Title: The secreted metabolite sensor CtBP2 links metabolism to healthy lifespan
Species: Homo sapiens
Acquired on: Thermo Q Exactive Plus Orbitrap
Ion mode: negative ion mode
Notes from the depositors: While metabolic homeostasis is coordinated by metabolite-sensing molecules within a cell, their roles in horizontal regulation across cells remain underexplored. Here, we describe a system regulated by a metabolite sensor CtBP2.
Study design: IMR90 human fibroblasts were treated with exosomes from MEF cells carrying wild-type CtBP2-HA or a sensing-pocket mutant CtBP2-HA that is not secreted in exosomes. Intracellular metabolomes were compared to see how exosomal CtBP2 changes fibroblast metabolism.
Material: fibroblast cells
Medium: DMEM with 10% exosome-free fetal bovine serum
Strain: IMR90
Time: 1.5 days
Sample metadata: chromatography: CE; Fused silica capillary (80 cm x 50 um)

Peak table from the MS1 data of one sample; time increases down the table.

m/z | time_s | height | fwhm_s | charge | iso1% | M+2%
142.996 | 164 | 2.3e4 | 2 | - | - | -
238.994 | 164 | 2.0e4 | 2 | - | - | -
360.989 | 164 | 1.6e4 | 2 | - | - | -
462.937 | 164 | 1.5e4 | 2 | - | - | -
344.958 | 164 | 1.1e4 | 2 | - | - | -
426.961 | 164 | 9.4e3 | 2 | - | - | -
258.987 | 164 | 8.9e3 | 3 | - | - | -
304.939 | 164 | 8.0e3 | 2 | - | - | -
358.952 | 164 | 6.9e3 | 2 | - | - | -
283.961 | 164 | 5.4e3 | 2 | - | - | -
181.072 | 164 | 5.2e3 | 2 | - | - | -
178.973 | 164 | 1.3e5 | 4 | 1 | 3 | 2
156.991 | 164 | 5.5e4 | 12 | - | - | -
298.931 | 164 | 3.3e4 | 3 | - | - | -
342.895 | 164 | 1.7e4 | 2 | - | - | -
402.916 | 164 | 1.4e4 | 2 | - | - | -
322.950 | 164 | 1.2e4 | 2 | - | - | -
424.898 | 164 | 1.1e4 | 2 | - | - | -
278.986 | 164 | 1.1e4 | 2 | - | - | -
320.913 | 164 | 8.4e3 | 3 | - | - | -
262.955 | 164 | 8.3e3 | 3 | - | - | -
278.932 | 164 | 7.3e3 | 2 | - | - | -
440.872 | 164 | 5.9e3 | 2 | - | - | -
200.954 | 165 | 3.4e4 | 3 | - | - | -
260.892 | 165 | 2.6e4 | 3 | - | - | -
176.984 | 165 | 1.8e4 | 4 | - | - | -
240.947 | 165 | 1.2e4 | 3 | - | - | -
144.975 | 165 | 1.1e4 | 2 | - | - | -
276.950 | 165 | 1.0e4 | 4 | - | - | -
182.988 | 165 | 9.8e3 | 4 | - | - | -
196.983 | 165 | 7.5e3 | 3 | - | - | -
270.942 | 165 | 7.4e3 | 2 | - | - | -
306.919 | 165 | 7.3e3 | 2 | - | - | -
462.854 | 165 | 6.3e3 | 3 | - | - | -
113.022 | 165 | 6.1e3 | 3 | - | - | -
346.911 | 165 | 5.1e3 | 2 | - | - | -
300.885 | 165 | 5.0e3 | 2 | - | - | -
238.910 | 165 | 1.4e4 | 5 | - | - | -
358.869 | 165 | 1.1e4 | 4 | - | - | -
158.944 | 165 | 9.7e3 | 4 | - | - | -
